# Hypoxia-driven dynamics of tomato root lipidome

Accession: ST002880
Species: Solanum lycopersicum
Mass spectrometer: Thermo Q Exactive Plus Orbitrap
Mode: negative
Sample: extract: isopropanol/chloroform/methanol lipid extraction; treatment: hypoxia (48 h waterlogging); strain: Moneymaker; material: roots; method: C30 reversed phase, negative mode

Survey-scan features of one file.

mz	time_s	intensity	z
128.9273	1469	5.2e4	-
134.8934	1471	4.1e5	-
384.2628	1471	1.3e5	-
136.8904	1471	1.1e5	-
212.8491	1471	1.1e5	-
209.8492	1471	1.0e5	-
157.8999	1471	6.7e4	-
214.8510	1471	5.8e4	-
353.2124	1473	1.3e5	-
208.8482	1473	6.3e4	-
135.8935	1473	5.3e4	-
793.6555	1474	5.7e4	-
113.0241	1476	9.7e4	-
885.6826	1476	5.5e4	-
226.9781	1477	4.1e5	-
101.9323	1477	2.9e5	-
114.9327	1477	2.8e5	-
415.2240	1477	2.2e5	1
768.6724	1477	2.1e5	1
551.1987	1477	2.1e5	1
437.2057	1477	2.1e5	1
597.1887	1477	2.0e5	1
726.6620	1477	1.8e5	1
145.9301	1477	1.6e5	-
160.9173	1477	1.4e5	-
836.6594	1477	1.1e5	1
131.9144	1477	1.1e5	-
160.8917	1477	1.1e5	-
882.6496	1477	1.0e5	-
407.1688	1477	9.1e4	-
134.9205	1477	9.0e4	-
926.6853	1477	8.3e4	-
433.3688	1477	7.1e4	1
236.9299	1477	6.0e4	-
327.2543	1477	5.5e4	-
206.8827	1477	5.4e4	-
146.9264	1477	5.3e4	-
997.7482	1479	1.9e5	1
248.9603	1479	1.2e5	-
112.9976	1479	8.6e4	-
102.9305	1479	7.2e4	-
271.0161	1479	6.4e4	-
233.9303	1479	5.7e4	-
259.9008	1479	5.3e4	-
158.9099	1479	5.2e4	-
845.6513	1481	5.9e4	-
738.6621	1485	3.5e5	1
313.0788	1485	7.2e4	-
239.0595	1486	8.6e4	-
165.0399	1486	7.6e4	-
112.9460	1488	1.1e5	-
828.6490	1490	4.0e5	1
112.9798	1492	2.3e5	-
127.0387	1492	8.3e4	-
551.1987	1493	2.8e5	1
942.7169	1493	2.8e5	1
597.1887	1493	2.5e5	1
112.9447	1493	2.2e5	-
158.8920	1493	8.8e4	-
148.9379	1493	7.9e4	-
161.8930	1493	7.4e4	-
183.8970	1493	7.3e4	-
286.8652	1493	5.3e4	-
133.9223	1495	2.7e5	-
213.9101	1495	1.5e5	-
613.5566	1495	1.5e5	1
130.9277	1495	1.4e5	-
228.9054	1495	1.3e5	-
287.8661	1495	8.9e4	-
134.9205	1495	7.7e4	-
106.9171	1495	7.6e4	-
112.9976	1495	7.3e4	-
206.9721	1495	7.3e4	-
332.8265	1495	6.1e4	-
483.1956	1495	5.9e4	-
112.9906	1495	5.7e4	-
222.0303	1495	5.6e4	-
222.8777	1496	4.0e5	-
112.9802	1496	2.3e5	-
117.9177	1496	2.1e5	-
643.1788	1496	1.6e5	-
180.9723	1496	1.4e5	-
290.8657	1496	1.4e5	-
156.8938	1496	1.3e5	-
187.8880	1496	1.3e5	-
288.8648	1496	9.0e4	-
210.9159	1496	8.6e4	-
192.8896	1496	8.2e4	-
186.8872	1496	7.3e4	-
289.8663	1496	6.2e4	-
173.8681	1496	5.7e4	-
329.9016	1496	5.5e4	-
583.1364	1496	5.2e4	-
145.9225	1498	4.6e5	1
219.8782	1498	2.5e5	-
224.8798	1498	1.9e5	-
221.8783	1498	1.8e5	-
145.9301	1498	1.5e5	-
341.8573	1498	1.4e5	-
980.7685	1498	1.4e5	1
271.0160	1498	1.2e5	-
188.8870	1498	1.2e5	-
184.8889	1498	1.1e5	-
197.9625	1498	1.1e5	-
280.8983	1498	8.9e4	-
319.8727	1498	8.9e4	-
294.9502	1498	8.8e4	-
251.8853	1498	8.4e4	-
284.8671	1498	8.2e4	-
189.8882	1498	8.0e4	-
101.9227	1498	7.0e4	-
340.8596	1498	6.8e4	-
241.8564	1498	6.4e4	-
160.9901	1498	6.0e4	-
176.9124	1498	5.9e4	-
322.7977	1498	5.5e4	-
158.9675	1498	5.4e4	-
854.6632	1498	5.3e4	-
101.9323	1500	2.2e5	-
189.9203	1500	2.2e5	-
218.8774	1500	1.6e5	-
160.9173	1500	1.4e5	-
407.1688	1500	1.3e5	1
170.8323	1500	7.6e4	-
157.8999	1500	7.6e4	-
257.9083	1500	5.6e4	-
163.8393	1500	5.2e4	-
343.8526	1500	5.2e4	-
128.9273	1500	5.0e4	-
113.9249	1501	3.3e5	-
220.8770	1501	3.0e5	-
216.8791	1501	2.3e5	-
258.9007	1501	2.1e5	-
437.2056	1501	1.9e5	1
142.9278	1501	1.9e5	-
159.8928	1501	1.2e5	-
200.8581	1501	1.2e5	-
336.8558	1501	9.4e4	-
644.1806	1501	8.4e4	1
158.8921	1501	8.3e4	-
164.8944	1501	7.9e4	-
334.8549	1501	7.4e4	-
333.8559	1501	6.5e4	-
330.8572	1501	5.9e4	-
196.8538	1501	5.2e4	-
156.9800	1503	4.6e5	-
114.9327	1503	3.0e5	-
162.8924	1503	2.1e5	-
112.9459	1503	2.0e5	-
959.7318	1503	1.7e5	1
190.8876	1503	1.7e5	-
136.8904	1503	1.3e5	-
160.8916	1503	1.2e5	-
131.9144	1503	1.1e5	-
127.0386	1503	8.6e4	-
299.9190	1503	7.8e4	-
165.8364	1503	6.6e4	-
206.8827	1503	6.0e4	-
134.8934	1504	3.6e5	-
212.8490	1504	1.3e5	-
209.8492	1504	9.8e4	-
206.8502	1504	9.5e4	-
210.8483	1504	8.1e4	-
208.8482	1504	5.9e4	-
214.8510	1504	5.6e4	-
740.6776	1506	5.9e4	-
696.6515	1508	4.0e5	1
721.4637	1508	7.5e4	2
217.8534	1508	5.2e4	-
752.6774	1509	1.4e5	1
842.6643	1513	5.9e4	1
146.9224	1515	3.5e5	-
859.6668	1515	2.4e5	1
236.0826	1515	2.0e5	-
665.5880	1517	2.4e5	1
239.0594	1517	2.1e5	-
112.9459	1517	1.8e5	-
165.0399	1517	1.4e5	-
313.0786	1517	1.3e5	-
545.4937	1517	1.1e5	1
223.0279	1517	5.7e4	-
193.0274	1517	5.5e4	-
280.8983	1518	1.2e5	-
172.0970	1518	9.2e4	-
157.8999	1518	7.6e4	-
740.6777	1520	2.1e5	1
197.9625	1520	1.6e5	-
271.0160	1520	1.4e5	-
294.9503	1520	1.2e5	-
131.9144	1520	1.1e5	-
170.8323	1520	1.0e5	-
287.8661	1520	9.4e4	-
168.8352	1520	7.9e4	-
644.1805	1520	7.7e4	1
284.8671	1520	7.4e4	-
251.8852	1520	6.9e4	-
241.8562	1520	6.1e4	-
332.8265	1520	6.0e4	-
172.8293	1520	5.9e4	-
329.9016	1520	5.6e4	-
190.8586	1520	5.5e4	-
154.9727	1520	5.5e4	-
176.9124	1520	5.4e4	-
145.9225	1522	4.2e5	1
973.7481	1522	2.2e5	-
142.9278	1522	2.0e5	-
118.9352	1522	8.2e4	-
334.8547	1522	6.0e4	-
102.9305	1522	5.9e4	-
101.9227	1522	5.6e4	-
145.0495	1523	4.5e5	-
165.8363	1523	8.6e4	-
112.9976	1523	8.4e4	-
333.8561	1523	5.8e4	-
193.9308	1523	5.2e4	-
194.8775	1523	5.1e4	-
112.9443	1525	1.7e5	-
330.8570	1525	5.6e4	-
160.9173	1526	1.4e5	-
336.8557	1526	1.0e5	-
163.8393	1526	7.6e4	-
100.9245	1528	2.0e5	-
643.1783	1528	1.6e5	-
118.9255	1528	1.5e5	-
200.8582	1528	1.2e5	-
210.9159	1528	8.5e4	-
158.8921	1528	7.5e4	-
158.9823	1528	5.1e4	-
118.9228	1530	2.6e5	-
133.9223	1530	2.4e5	1
258.9007	1530	1.8e5	-
627.5723	1530	1.7e5	1
213.9101	1530	1.2e5	-
246.8523	1530	5.3e4	-
319.8727	1531	7.6e4	-
710.6668	1531	7.2e4	-
483.1955	1531	5.1e4	-
113.0230	1533	2.9e5	-
551.1988	1533	2.5e5	1
597.1887	1533	2.5e5	1
844.7391	1533	6.0e4	-
112.9800	1535	2.7e5	-
437.2057	1535	1.9e5	1
112.9976	1535	8.3e4	-
433.3687	1535	6.5e4	-
885.6826	1536	2.7e5	1
127.0387	1536	1.1e5	-
873.6826	1536	1.0e5	-
112.9458	1538	2.0e5	-
239.0595	1539	3.8e5	-
165.0399	1539	2.3e5	-
223.0280	1539	1.4e5	-
722.4710	1539	5.8e4	-
313.0788	1541	2.2e5	-
136.8904	1541	1.8e5	-
754.6934	1541	7.9e4	1
135.8935	1541	7.6e4	-
195.9915	1541	5.4e4	-
112.9803	1544	2.3e5	-
868.6795	1544	8.4e4	-
710.6672	1544	7.6e4	-
180.8587	1544	6.5e4	-
112.9444	1546	1.6e5	-
210.8484	1546	1.6e5	-
722.9731	1546	5.6e4	-
127.0385	1547	9.3e4	-
111.0074	1547	7.4e4	-
643.1788	1549	1.1e5	-
899.6985	1551	1.4e5	1
551.1986	1552	4.6e5	1
163.8393	1552	2.0e5	-
165.8363	1552	1.9e5	-
170.8323	1552	1.9e5	-
235.0847	1552	1.7e5	-
154.9726	1552	1.6e5	-
341.8572	1552	1.4e5	-
280.8983	1552	1.4e5	-
195.0243	1552	1.4e5	-
342.8550	1552	1.4e5	-
172.8293	1552	1.1e5	-
294.9502	1552	1.1e5	-
251.8852	1552	1.0e5	-
129.8780	1552	9.7e4	-
173.8681	1552	9.4e4	-
190.8586	1552	9.1e4	-
243.8533	1552	8.6e4	-
329.9015	1552	8.3e4	-
246.8523	1552	7.8e4	-
175.8652	1552	7.8e4	-
139.9068	1552	6.5e4	-
167.8334	1552	6.3e4	-
250.8469	1552	5.9e4	-
343.8527	1552	5.6e4	-
397.8891	1552	5.4e4	-
332.8266	1552	5.4e4	-
131.8750	1552	5.4e4	-
185.8942	1552	5.2e4	-
180.9722	1554	2.9e5	-
241.8563	1554	1.5e5	-
183.8970	1554	1.4e5	-
168.8353	1554	1.1e5	-
320.0599	1554	7.7e4	-
340.8595	1554	7.0e4	-
264.9344	1554	6.4e4	-
125.8911	1554	5.8e4	-
146.9648	1554	5.2e4	-
856.6798	1556	1.1e5	-
731.6347	1557	1.0e5	-
165.0399	1559	1.2e5	-
112.9976	1559	8.2e4	-
223.0279	1559	7.7e4	-
239.0595	1560	2.0e5	-
667.6038	1560	1.5e5	-
313.0786	1560	1.5e5	-
271.0160	1562	2.1e5	-
112.9447	1562	2.0e5	-
597.1887	1562	1.8e5	-
319.8728	1562	9.5e4	-
117.9350	1564	4.3e5	-
643.1786	1564	9.6e4	1
127.0387	1564	9.5e4	-
158.8921	1565	8.4e4	-
210.8483	1567	2.3e5	-
194.8531	1567	5.8e4	-
206.8502	1569	1.9e5	-
214.8459	1569	1.1e5	-
209.8492	1570	2.2e5	-
136.8904	1570	1.7e5	-
208.8482	1570	1.5e5	-
214.8509	1570	1.4e5	-
113.0243	1570	1.1e5	-
211.8501	1570	9.6e4	-
135.8935	1570	6.7e4	-
193.8541	1570	6.4e4	-
212.8491	1572	3.2e5	-
882.6954	1572	1.4e5	-
177.8591	1572	8.4e4	-
178.8581	1572	7.4e4	-
196.8538	1572	7.1e4	-
724.6825	1573	1.1e5	-
127.0386	1575	8.6e4	-
112.9976	1575	7.6e4	-
913.7142	1577	3.9e5	1
655.6036	1577	2.7e5	1
239.0595	1577	1.6e5	-
313.0785	1577	1.1e5	-
165.0399	1577	8.4e4	-
887.6982	1580	1.6e5	-
407.1687	1583	1.6e5	1
112.9802	1585	2.3e5	-
321.8698	1586	6.4e4	-
264.9344	1588	1.8e5	-
129.8780	1588	1.4e5	-
189.8882	1588	1.3e5	-
251.8851	1588	1.3e5	-
246.8523	1588	9.9e4	-
131.8751	1588	9.1e4	-
250.8472	1588	6.8e4	-
332.8264	1588	5.5e4	-
312.7690	1588	5.4e4	-
190.8876	1590	3.6e5	-
154.9726	1590	3.4e5	-
163.8393	1590	3.1e5	-
165.8363	1590	3.1e5	-
195.0243	1590	2.9e5	-
261.9141	1590	2.6e5	-
241.8563	1590	2.1e5	-
183.8971	1590	1.9e5	-
173.8681	1590	1.7e5	-
161.8930	1590	1.3e5	-
248.8493	1590	1.2e5	-
293.0490	1590	1.1e5	-
243.8533	1590	1.1e5	-
175.8653	1590	1.0e5	-
190.8586	1590	9.9e4	-
320.0599	1590	9.8e4	-
329.9016	1590	8.7e4	-
397.8889	1590	8.5e4	-
167.8333	1590	8.5e4	-
174.8280	1590	7.8e4	-
192.8558	1590	6.7e4	-
139.9069	1590	6.2e4	-
185.8942	1590	6.1e4	-
125.8911	1590	5.9e4	-
124.8932	1590	5.2e4	-
239.0594	1591	3.5e5	-
313.0786	1591	2.4e5	-
165.0398	1591	2.1e5	-
192.8896	1591	1.4e5	-
223.0279	1591	1.2e5	-
158.8921	1591	9.2e4	-
913.7136	1595	2.5e5	1
112.9799	1596	2.2e5	-
901.7141	1596	1.2e5	-
111.0073	1596	6.3e4	-
112.9447	1598	1.9e5	-
336.8556	1599	5.6e4	-
113.0241	1601	1.4e5	-
239.0595	1604	2.6e5	-
313.0785	1604	1.7e5	-
